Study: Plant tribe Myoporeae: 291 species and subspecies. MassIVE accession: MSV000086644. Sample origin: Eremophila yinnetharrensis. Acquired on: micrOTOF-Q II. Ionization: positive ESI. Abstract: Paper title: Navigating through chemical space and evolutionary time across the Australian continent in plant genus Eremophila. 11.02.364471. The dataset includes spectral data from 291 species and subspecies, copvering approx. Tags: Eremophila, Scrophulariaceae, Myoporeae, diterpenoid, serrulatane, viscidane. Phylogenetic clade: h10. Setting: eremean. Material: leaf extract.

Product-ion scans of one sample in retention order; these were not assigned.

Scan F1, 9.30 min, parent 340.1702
83.050 (100), 91.054 (7), 105.069 (7), 107.085 (6), 117.068 (8), 119.086 (31), 135.080 (8), 145.065 (15), 147.081 (11), 149.059 (7), 149.096 (7), 163.075 (25), 164.081 (6), 191.070 (42), 192.071 (6), 209.082 (27), 245.119 (38), 246.120 (6)

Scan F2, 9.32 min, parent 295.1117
79.053 (13), 83.014 (8), 83.048 (26), 91.055 (15), 93.070 (28), 103.058 (10), 105.072 (53), 107.048 (10), 109.027 (9), 121.065 (46), 131.047 (30), 133.066 (10), 149.062 (23), 150.067 (9), 159.044 (15), 177.058 (10), 195.066 (100), 196.065 (8)

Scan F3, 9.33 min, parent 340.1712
83.049 (100), 91.055 (11), 105.072 (5), 107.086 (9), 117.070 (11), 119.087 (40), 121.064 (7), 135.079 (17), 145.066 (18), 147.080 (27), 149.059 (9), 163.075 (37), 173.061 (10), 191.070 (72), 192.073 (14), 209.081 (56), 210.085 (6), 245.117 (18)

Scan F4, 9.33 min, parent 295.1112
77.041 (7), 83.049 (21), 91.052 (11), 93.074 (17), 103.052 (13), 105.070 (75), 106.073 (6), 121.064 (52), 131.050 (25), 133.067 (9), 139.039 (9), 149.058 (24), 150.061 (7), 159.042 (8), 177.061 (7), 195.067 (100), 196.070 (13), 197.078 (5)

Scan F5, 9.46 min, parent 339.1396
83.049 (100), 84.053 (6), 97.022 (7), 111.047 (5), 119.087 (10), 121.064 (6), 133.062 (7), 135.078 (7), 145.086 (6), 149.091 (7), 163.074 (20), 181.089 (6), 187.114 (5), 189.093 (7), 191.072 (19), 197.099 (6), 209.088 (16), 215.101 (8)

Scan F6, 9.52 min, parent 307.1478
77.037 (9), 83.048 (18), 91.056 (7), 93.069 (100), 94.074 (11), 105.071 (13), 121.065 (15), 131.086 (14), 133.066 (19), 134.067 (7), 137.060 (6), 138.063 (5), 145.058 (5), 163.070 (7), 191.079 (10), 221.959 (6), 246.133 (5), 251.938 (5)

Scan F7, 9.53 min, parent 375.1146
83.048 (25), 97.028 (10), 107.085 (17), 121.093 (6), 135.080 (8), 149.095 (100), 153.017 (6), 163.111 (66), 164.112 (7), 185.091 (7), 187.033 (6), 197.070 (7), 222.130 (8), 223.133 (9), 297.099 (10), 315.100 (88), 316.103 (14), 317.099 (24)

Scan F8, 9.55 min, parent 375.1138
83.048 (21), 97.028 (13), 107.087 (18), 121.101 (13), 134.984 (9), 135.086 (14), 137.095 (8), 149.095 (100), 150.099 (10), 163.112 (82), 187.016 (8), 201.091 (9), 222.122 (9), 297.081 (11), 298.106 (7), 315.099 (90), 316.108 (12), 317.103 (27)

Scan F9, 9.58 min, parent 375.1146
83.049 (30), 93.066 (9), 97.029 (10), 99.010 (7), 107.086 (26), 109.106 (7), 135.081 (9), 145.101 (8), 149.098 (86), 150.101 (9), 162.123 (7), 163.113 (77), 164.117 (8), 222.122 (11), 297.086 (9), 315.100 (100), 316.100 (22), 317.095 (28)

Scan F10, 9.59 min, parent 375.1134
83.049 (17), 97.029 (9), 107.088 (24), 109.101 (8), 125.022 (11), 135.085 (18), 137.081 (8), 149.097 (56), 161.095 (9), 163.110 (100), 187.045 (12), 222.122 (13), 229.075 (8), 243.096 (9), 297.099 (17), 315.098 (92), 316.100 (26), 317.092 (33)

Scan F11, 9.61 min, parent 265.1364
79.054 (20), 80.068 (4), 81.068 (6), 83.049 (100), 84.051 (10), 93.070 (12), 103.048 (4), 105.067 (4), 107.052 (10), 108.059 (4), 121.067 (30), 125.060 (11), 126.993 (4), 137.051 (4), 143.093 (4), 149.063 (12), 167.070 (33), 173.124 (6)

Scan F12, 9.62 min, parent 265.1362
62.031 (2), 79.054 (19), 80.060 (2), 81.076 (2), 83.049 (100), 84.054 (4), 85.064 (3), 93.069 (14), 105.072 (2), 107.049 (12), 119.089 (3), 121.064 (29), 122.065 (3), 125.060 (22), 149.059 (9), 150.060 (3), 167.070 (27), 168.073 (5)

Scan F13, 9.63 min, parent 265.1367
77.037 (3), 79.055 (26), 80.055 (2), 81.071 (1), 83.049 (100), 84.052 (5), 85.055 (1), 91.053 (3), 93.070 (17), 105.068 (1), 107.047 (10), 119.085 (2), 121.065 (27), 122.069 (2), 125.059 (24), 149.058 (8), 167.071 (33), 168.081 (1)

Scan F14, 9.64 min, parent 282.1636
79.054 (28), 83.011 (2), 83.049 (100), 84.053 (7), 93.070 (12), 107.049 (7), 107.080 (3), 121.064 (33), 122.073 (2), 125.060 (22), 131.095 (4), 147.078 (3), 149.060 (16), 167.070 (86), 168.073 (10), 169.059 (2), 169.085 (3), 213.152 (3)

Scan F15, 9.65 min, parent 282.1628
79.054 (28), 80.059 (3), 83.049 (100), 84.050 (8), 93.069 (14), 94.076 (3), 97.002 (2), 99.081 (2), 105.063 (2), 107.047 (5), 121.066 (28), 122.073 (4), 125.061 (20), 126.064 (4), 147.081 (3), 149.058 (16), 167.071 (94), 168.077 (10)

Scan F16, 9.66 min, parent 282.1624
79.054 (25), 83.048 (100), 84.051 (4), 91.055 (3), 93.070 (18), 105.068 (2), 107.049 (10), 121.064 (25), 122.065 (4), 125.058 (23), 125.098 (2), 147.080 (4), 149.060 (17), 150.062 (3), 167.071 (86), 168.074 (12), 169.080 (2), 191.068 (3)

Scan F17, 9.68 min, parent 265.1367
77.040 (1), 79.054 (25), 80.060 (2), 83.049 (100), 84.052 (5), 91.054 (2), 93.070 (14), 94.073 (1), 107.049 (12), 121.065 (27), 122.068 (2), 125.059 (25), 126.062 (2), 149.060 (8), 150.063 (1), 167.071 (39), 168.073 (3)

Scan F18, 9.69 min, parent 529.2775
79.052 (2), 83.049 (27), 84.055 (4), 93.068 (2), 99.076 (2), 119.084 (2), 149.057 (3), 167.071 (100), 168.074 (10), 169.078 (3), 247.129 (3), 248.135 (2), 265.146 (33), 266.148 (6)

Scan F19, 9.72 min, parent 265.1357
77.037 (3), 79.054 (24), 80.061 (3), 81.069 (1), 83.049 (100), 84.053 (6), 91.054 (2), 93.069 (16), 105.069 (2), 107.051 (7), 119.085 (1), 121.065 (26), 122.069 (2), 125.059 (27), 126.067 (2), 149.059 (10), 167.070 (40), 168.076 (5)

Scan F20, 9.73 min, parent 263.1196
77.038 (3), 79.055 (20), 81.070 (1), 83.049 (100), 84.054 (1), 91.054 (2), 93.069 (14), 107.050 (7), 115.056 (1), 119.082 (2), 121.066 (20), 122.068 (2), 125.060 (19), 149.058 (7), 149.090 (4), 167.070 (34), 168.073 (1), 173.059 (1)

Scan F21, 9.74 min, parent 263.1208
79.055 (15), 83.049 (100), 84.053 (3), 91.052 (3), 93.071 (17), 105.066 (3), 107.047 (4), 119.090 (1), 121.065 (15), 123.080 (2), 125.060 (10), 135.085 (1), 149.060 (5), 149.093 (3), 158.066 (1), 167.071 (23), 206.052 (1), 245.146 (1)

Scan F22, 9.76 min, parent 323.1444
83.049 (100), 84.054 (13), 97.032 (7), 111.039 (4), 117.068 (4), 119.084 (5), 123.046 (5), 137.117 (4), 143.087 (4), 149.096 (13), 173.100 (4), 179.070 (4), 191.074 (14), 199.114 (7), 245.115 (22), 263.127 (5)

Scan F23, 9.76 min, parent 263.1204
67.058 (2), 79.055 (8), 81.072 (2), 83.049 (100), 84.054 (3), 91.054 (2), 93.069 (10), 105.078 (2), 107.045 (4), 107.088 (2), 121.065 (9), 125.060 (10), 135.081 (2), 142.077 (2), 149.061 (4), 159.126 (2), 167.072 (18), 199.108 (2)

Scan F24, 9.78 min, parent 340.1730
83.049 (100), 105.071 (5), 107.048 (4), 107.085 (4), 117.071 (4), 119.084 (18), 125.059 (4), 135.081 (9), 145.065 (6), 147.079 (10), 163.075 (11), 181.100 (4), 191.068 (43), 192.077 (4), 199.122 (4), 209.081 (19), 210.086 (6), 245.118 (14)

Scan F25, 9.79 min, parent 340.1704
81.066 (3), 83.049 (100), 84.052 (8), 85.054 (3), 119.083 (6), 131.085 (3), 133.062 (4), 135.081 (4), 145.068 (6), 147.079 (7), 151.073 (3), 163.077 (10), 171.116 (3), 191.069 (24), 199.110 (4), 209.080 (19), 210.081 (3), 245.120 (7)

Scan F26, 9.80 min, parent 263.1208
79.051 (8), 83.049 (100), 84.050 (5), 93.069 (10), 103.060 (5), 105.071 (7), 107.066 (4), 117.068 (4), 121.064 (15), 125.059 (8), 131.084 (4), 133.064 (4), 145.096 (4), 149.062 (5), 149.098 (4), 156.089 (4), 161.061 (6), 167.075 (13)

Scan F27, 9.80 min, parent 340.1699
83.049 (100), 84.053 (6), 105.070 (4), 107.086 (3), 119.087 (7), 133.064 (3), 145.066 (4), 147.052 (3), 147.080 (6), 163.075 (12), 171.116 (4), 177.055 (3), 191.071 (17), 192.077 (3), 199.112 (5), 209.079 (10), 217.124 (4), 245.116 (8)

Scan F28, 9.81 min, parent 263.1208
79.054 (8), 81.070 (5), 83.049 (100), 93.069 (9), 105.069 (10), 107.051 (7), 109.063 (4), 117.069 (3), 121.065 (11), 125.059 (4), 133.067 (3), 133.098 (4), 145.068 (4), 149.069 (4), 149.094 (4), 156.093 (4), 156.119 (4), 167.071 (14)

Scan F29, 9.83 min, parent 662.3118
83.048 (100), 84.051 (3), 163.072 (2), 209.077 (2), 245.116 (6), 247.111 (2), 261.116 (2), 263.129 (28), 264.129 (10), 281.164 (2), 285.039 (3), 305.133 (2), 321.133 (2), 323.151 (22), 324.151 (5), 340.176 (6), 341.219 (2), 427.104 (2)

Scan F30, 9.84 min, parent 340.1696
83.049 (100), 84.052 (8), 105.068 (2), 107.084 (3), 117.072 (2), 119.085 (10), 135.081 (3), 145.067 (4), 147.080 (10), 163.076 (17), 165.088 (2), 171.116 (4), 191.070 (26), 192.076 (3), 209.081 (16), 210.084 (3), 217.123 (5), 245.116 (8)

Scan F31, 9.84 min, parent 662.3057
83.049 (100), 84.052 (7), 163.073 (2), 182.121 (1), 209.082 (4), 210.072 (2), 227.116 (1), 245.121 (3), 251.093 (2), 262.114 (1), 262.984 (1), 263.129 (28), 264.134 (11), 281.139 (3), 293.117 (1), 323.146 (13), 340.176 (5), 341.182 (1)

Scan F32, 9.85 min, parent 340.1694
83.049 (100), 84.053 (6), 105.072 (3), 107.088 (3), 119.085 (11), 135.081 (6), 145.065 (4), 147.081 (13), 163.075 (17), 165.090 (4), 173.060 (2), 191.071 (35), 192.073 (5), 199.114 (3), 209.082 (19), 210.084 (2), 217.124 (2), 245.121 (3)

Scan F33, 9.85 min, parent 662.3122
83.049 (100), 84.052 (6), 177.062 (1), 203.068 (2), 209.082 (4), 245.110 (5), 251.089 (2), 261.106 (3), 263.128 (39), 264.128 (9), 280.151 (2), 281.133 (2), 323.148 (15), 324.148 (4), 340.176 (8), 341.179 (2), 341.252 (2), 457.682 (1)

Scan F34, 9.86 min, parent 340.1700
83.049 (100), 84.055 (4), 91.055 (3), 105.069 (3), 111.044 (4), 117.071 (4), 119.085 (20), 135.082 (5), 145.066 (7), 147.080 (20), 163.076 (22), 165.092 (4), 173.062 (4), 191.070 (61), 192.072 (6), 209.080 (32), 210.084 (7), 245.117 (3)

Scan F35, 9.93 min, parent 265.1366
67.055 (1), 79.054 (19), 83.049 (100), 84.052 (7), 91.052 (3), 93.069 (12), 105.067 (2), 107.049 (6), 109.100 (4), 119.086 (2), 121.065 (17), 122.070 (1), 125.060 (21), 126.068 (2), 137.097 (3), 149.059 (6), 167.070 (33), 168.074 (2)

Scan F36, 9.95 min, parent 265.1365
77.038 (2), 79.055 (17), 81.069 (1), 83.049 (100), 84.053 (5), 93.070 (11), 94.074 (1), 107.049 (7), 109.102 (3), 119.086 (2), 121.065 (13), 122.069 (2), 125.059 (18), 126.064 (1), 137.096 (2), 149.062 (4), 167.071 (28), 168.072 (3)

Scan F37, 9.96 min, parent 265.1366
79.054 (15), 83.049 (100), 84.052 (5), 91.055 (1), 93.070 (11), 105.068 (1), 107.049 (6), 109.101 (3), 119.087 (2), 121.065 (16), 122.069 (1), 125.060 (18), 126.063 (1), 137.097 (3), 149.060 (6), 165.091 (1), 167.071 (29), 168.072 (3)

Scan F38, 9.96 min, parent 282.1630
77.039 (6), 79.054 (14), 83.050 (100), 84.054 (10), 93.066 (6), 109.101 (5), 111.058 (5), 121.064 (18), 125.059 (7), 163.010 (5), 167.071 (22), 168.072 (5), 169.089 (7), 191.052 (5)

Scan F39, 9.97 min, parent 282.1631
79.055 (24), 81.031 (6), 83.049 (100), 84.048 (8), 91.053 (7), 93.070 (11), 117.098 (6), 121.064 (23), 125.066 (11), 135.081 (11), 149.059 (9), 167.070 (50), 168.078 (5), 169.084 (11), 185.062 (5)

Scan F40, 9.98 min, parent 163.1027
65.038 (8), 67.054 (84), 77.038 (24), 79.054 (35), 81.069 (46), 91.053 (43), 93.069 (16), 95.048 (12), 95.085 (18), 103.053 (8), 105.069 (18), 107.050 (100), 108.051 (9), 109.066 (11), 109.101 (25), 117.067 (16), 119.084 (31), 137.100 (16)

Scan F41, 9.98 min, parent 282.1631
79.053 (10), 81.082 (7), 83.050 (100), 93.067 (11), 107.080 (6), 121.064 (20), 125.060 (9), 137.096 (9), 167.073 (43), 169.090 (10)

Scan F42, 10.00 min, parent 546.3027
83.050 (16), 93.075 (1), 125.062 (1), 165.093 (6), 167.071 (100), 168.074 (13), 168.153 (1), 191.074 (1), 229.123 (1), 247.157 (2), 265.144 (94), 266.148 (18), 267.154 (2), 282.164 (3), 282.204 (2), 409.882 (1), 486.237 (1), 491.186 (1)

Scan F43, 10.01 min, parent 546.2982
79.055 (1), 83.048 (16), 84.051 (2), 121.067 (1), 165.092 (4), 167.070 (100), 168.073 (10), 199.100 (1), 247.127 (2), 247.169 (2), 265.143 (85), 266.148 (12), 267.147 (2), 369.186 (1), 450.982 (1), 497.404 (1)

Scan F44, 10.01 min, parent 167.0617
67.055 (60), 69.070 (13), 77.038 (70), 79.055 (100), 80.058 (15), 81.072 (16), 83.050 (29), 91.055 (46), 93.069 (38), 95.049 (19), 95.087 (11), 97.064 (9), 105.044 (15), 105.071 (14), 107.050 (34), 109.098 (13), 119.081 (14), 122.066 (9)

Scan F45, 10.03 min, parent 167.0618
67.054 (39), 68.998 (10), 69.068 (9), 77.040 (68), 79.054 (100), 80.057 (8), 81.069 (23), 83.048 (12), 91.054 (46), 93.069 (41), 95.051 (17), 97.059 (9), 103.055 (10), 105.045 (12), 107.050 (27), 109.101 (14), 117.070 (10), 125.058 (19)

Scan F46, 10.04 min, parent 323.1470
79.052 (6), 83.048 (100), 84.054 (9), 93.073 (4), 107.087 (4), 109.102 (4), 125.057 (4), 133.068 (6), 135.077 (5), 145.068 (3), 149.095 (17), 151.112 (4), 165.054 (6), 165.097 (3), 167.070 (3), 183.064 (3), 199.112 (5), 245.117 (12)

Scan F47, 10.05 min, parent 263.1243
79.054 (17), 81.070 (1), 83.049 (100), 84.051 (2), 91.053 (3), 93.070 (13), 105.070 (2), 107.048 (5), 109.099 (3), 121.066 (16), 125.060 (22), 131.086 (2), 135.117 (1), 137.096 (5), 149.060 (7), 149.095 (4), 165.088 (2), 167.070 (32)

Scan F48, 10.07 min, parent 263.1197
67.054 (2), 79.054 (16), 83.049 (100), 84.053 (3), 91.056 (2), 93.071 (17), 95.048 (2), 105.070 (5), 107.048 (7), 107.086 (2), 109.098 (3), 119.086 (4), 121.064 (16), 125.060 (15), 137.096 (2), 149.061 (6), 149.096 (5), 167.073 (27)

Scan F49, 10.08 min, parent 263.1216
79.055 (10), 83.049 (100), 91.054 (2), 93.069 (7), 95.050 (3), 105.072 (3), 107.049 (5), 107.084 (4), 117.072 (3), 119.085 (4), 121.067 (15), 125.060 (13), 145.064 (3), 147.077 (2), 149.059 (6), 149.095 (10), 167.069 (23), 187.109 (2)

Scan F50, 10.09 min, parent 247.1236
81.068 (10), 83.050 (100), 91.056 (16), 95.016 (9), 105.067 (16), 107.085 (9), 117.072 (14), 119.084 (11), 121.065 (11), 131.089 (16), 143.084 (13), 145.063 (16), 145.100 (9), 147.080 (12), 157.103 (8), 159.083 (15), 183.113 (9), 201.126 (8)

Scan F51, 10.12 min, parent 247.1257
81.070 (9), 83.050 (100), 84.053 (8), 91.054 (14), 93.069 (13), 105.069 (19), 107.086 (7), 117.069 (18), 119.085 (23), 131.086 (20), 141.072 (8), 143.085 (13), 145.065 (15), 147.081 (10), 159.078 (12), 159.115 (13), 168.098 (8), 183.119 (16)

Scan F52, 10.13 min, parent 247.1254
81.070 (15), 83.049 (100), 84.053 (10), 91.055 (17), 93.069 (15), 105.070 (14), 117.072 (16), 119.086 (22), 121.065 (11), 131.085 (21), 145.066 (12), 145.100 (10), 147.078 (12), 155.086 (10), 159.080 (9), 159.114 (11), 168.094 (9), 183.116 (9)

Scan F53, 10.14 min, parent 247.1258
81.071 (15), 83.048 (100), 91.056 (17), 93.071 (12), 105.071 (21), 107.087 (8), 119.085 (17), 131.087 (14), 141.070 (10), 143.088 (9), 145.066 (16), 147.080 (13), 155.085 (7), 159.083 (9), 168.095 (13), 169.099 (8), 183.117 (12), 187.111 (9)

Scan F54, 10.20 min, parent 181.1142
69.070 (16), 79.054 (42), 81.069 (31), 91.055 (43), 93.070 (44), 95.050 (12), 95.085 (29), 97.064 (14), 105.071 (23), 107.085 (100), 117.067 (13), 119.090 (23), 121.066 (12), 121.100 (45), 125.060 (18), 135.118 (50), 145.099 (22), 163.112 (27)

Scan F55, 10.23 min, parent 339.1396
83.049 (100), 91.058 (6), 105.071 (5), 107.085 (6), 119.092 (5), 131.086 (6), 143.087 (4), 149.098 (81), 150.097 (7), 159.120 (4), 165.058 (5), 177.055 (8), 187.106 (7), 201.058 (5), 215.110 (7), 233.116 (7), 261.115 (12), 279.119 (8)

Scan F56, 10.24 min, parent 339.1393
83.050 (100), 84.052 (7), 107.082 (4), 121.064 (8), 121.098 (4), 145.062 (4), 149.096 (82), 150.102 (8), 151.072 (5), 165.057 (7), 177.062 (6), 187.107 (4), 201.096 (5), 205.056 (4), 215.110 (8), 261.112 (12), 262.108 (5), 279.125 (12)

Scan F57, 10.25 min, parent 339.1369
71.049 (5), 83.049 (84), 84.053 (5), 109.064 (5), 121.065 (6), 131.084 (5), 135.082 (5), 149.095 (100), 150.098 (12), 165.052 (6), 173.059 (4), 177.053 (13), 187.108 (5), 201.059 (4), 215.109 (9), 233.117 (5), 261.111 (15), 279.119 (6)

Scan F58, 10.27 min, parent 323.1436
79.055 (8), 83.049 (100), 84.052 (6), 95.051 (5), 105.032 (21), 109.064 (6), 121.065 (7), 123.044 (23), 137.061 (5), 149.098 (10), 153.090 (5), 165.056 (65), 166.056 (5), 183.064 (12), 225.078 (15), 245.118 (18), 246.123 (5), 263.129 (10)

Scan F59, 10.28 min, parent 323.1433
79.056 (7), 81.070 (4), 83.049 (100), 84.052 (9), 95.050 (5), 105.034 (18), 109.064 (7), 109.101 (6), 121.064 (11), 123.044 (17), 137.059 (8), 149.097 (10), 165.055 (60), 166.058 (5), 183.068 (10), 225.076 (13), 245.117 (18), 263.126 (8)

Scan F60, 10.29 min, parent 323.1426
79.054 (6), 83.049 (100), 84.053 (9), 91.053 (4), 93.069 (4), 105.034 (20), 107.087 (5), 109.063 (7), 121.066 (9), 123.044 (18), 137.059 (8), 149.096 (10), 165.053 (67), 166.060 (5), 183.065 (13), 225.078 (17), 245.122 (17), 263.130 (5)

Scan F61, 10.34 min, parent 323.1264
83.050 (100), 84.052 (11), 93.072 (8), 95.048 (5), 105.034 (22), 109.064 (6), 121.063 (12), 123.045 (21), 135.083 (6), 137.061 (12), 149.097 (16), 165.057 (56), 166.054 (7), 183.066 (14), 189.088 (5), 225.074 (16), 245.118 (27), 263.128 (6)

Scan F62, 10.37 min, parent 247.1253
79.055 (11), 83.048 (43), 93.069 (21), 107.088 (30), 108.088 (9), 117.067 (14), 119.087 (9), 121.066 (9), 121.099 (9), 122.107 (9), 133.095 (9), 135.079 (20), 136.102 (9), 146.068 (9), 149.097 (100), 150.099 (21), 159.080 (10), 173.087 (9)

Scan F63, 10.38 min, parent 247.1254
79.054 (11), 83.049 (22), 91.056 (14), 93.068 (8), 97.027 (5), 105.071 (19), 107.087 (27), 109.062 (7), 117.068 (11), 121.065 (9), 121.101 (10), 133.062 (5), 135.081 (13), 149.097 (100), 150.101 (16), 159.122 (5), 173.057 (6), 183.114 (6)

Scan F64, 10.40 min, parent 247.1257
69.033 (5), 79.055 (10), 83.050 (25), 91.054 (18), 93.069 (10), 105.070 (15), 107.086 (33), 117.069 (6), 121.065 (10), 121.100 (7), 131.086 (11), 133.064 (6), 135.079 (16), 143.083 (5), 145.065 (9), 145.098 (5), 149.097 (100), 150.101 (20)

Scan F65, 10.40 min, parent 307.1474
83.048 (21), 91.055 (8), 93.071 (25), 105.070 (6), 107.087 (15), 108.089 (5), 111.043 (5), 119.084 (6), 121.068 (6), 133.104 (5), 135.082 (6), 149.060 (5), 149.097 (100), 150.100 (12), 173.062 (6), 191.074 (6), 229.125 (10), 247.133 (18)

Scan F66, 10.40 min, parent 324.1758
83.050 (16), 93.069 (5), 107.085 (13), 121.100 (4), 133.065 (4), 135.080 (5), 149.097 (100), 150.101 (13), 159.081 (4), 173.059 (5), 183.117 (4), 187.112 (4), 191.071 (4), 201.127 (5), 211.111 (4), 229.122 (12), 247.134 (45), 248.132 (9)

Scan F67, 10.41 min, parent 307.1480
83.049 (17), 91.053 (5), 93.070 (16), 105.069 (5), 107.086 (16), 111.042 (4), 121.065 (5), 121.102 (4), 133.064 (6), 135.079 (9), 137.061 (4), 149.096 (100), 150.100 (11), 163.081 (4), 173.059 (6), 201.129 (8), 229.127 (6), 247.134 (23)

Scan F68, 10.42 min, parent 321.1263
83.050 (63), 105.075 (10), 107.087 (11), 117.072 (7), 121.067 (6), 133.063 (11), 135.080 (7), 143.090 (6), 145.063 (6), 149.097 (100), 159.116 (11), 165.057 (5), 173.060 (7), 177.092 (7), 201.126 (10), 229.120 (13), 247.135 (63), 261.117 (24)

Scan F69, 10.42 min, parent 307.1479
83.050 (19), 91.053 (4), 93.071 (11), 105.071 (6), 107.086 (14), 121.067 (4), 121.102 (5), 135.081 (11), 145.064 (4), 147.080 (5), 149.096 (100), 150.100 (12), 159.114 (4), 173.063 (4), 187.111 (4), 201.126 (8), 229.128 (8), 247.132 (20)

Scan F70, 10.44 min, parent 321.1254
83.050 (44), 105.070 (9), 107.084 (11), 133.066 (11), 135.080 (10), 139.046 (4), 145.066 (4), 147.082 (4), 149.097 (100), 159.082 (4), 159.111 (4), 173.059 (6), 177.090 (6), 201.127 (9), 211.110 (5), 229.125 (12), 247.133 (52), 261.109 (18)

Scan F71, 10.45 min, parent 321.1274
83.049 (56), 84.052 (7), 93.068 (7), 105.067 (4), 107.089 (11), 133.065 (11), 135.079 (5), 145.065 (5), 149.097 (100), 159.113 (7), 173.059 (6), 177.049 (5), 187.110 (6), 201.125 (9), 205.084 (5), 229.125 (11), 247.132 (49), 261.115 (14)

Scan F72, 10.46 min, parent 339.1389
83.049 (100), 84.053 (7), 101.059 (5), 145.062 (6), 149.059 (10), 149.096 (47), 150.101 (14), 163.072 (6), 163.117 (14), 164.083 (8), 177.059 (6), 187.115 (8), 205.123 (6), 215.104 (7), 243.105 (5), 261.112 (12), 262.120 (6), 279.118 (8)

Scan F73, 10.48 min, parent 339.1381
83.049 (100), 105.071 (7), 111.043 (6), 131.086 (7), 135.083 (10), 145.063 (6), 147.081 (7), 149.059 (8), 149.096 (83), 150.098 (18), 163.113 (12), 177.055 (9), 187.112 (7), 215.111 (13), 261.110 (22), 262.109 (8), 279.120 (15), 279.170 (8)

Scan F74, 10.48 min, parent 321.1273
83.049 (51), 93.069 (15), 95.088 (16), 105.070 (19), 107.086 (17), 123.080 (15), 133.065 (28), 135.078 (15), 149.058 (13), 149.096 (100), 151.073 (23), 159.081 (10), 173.059 (10), 187.110 (9), 205.050 (36), 229.134 (9), 247.134 (36), 261.111 (14)
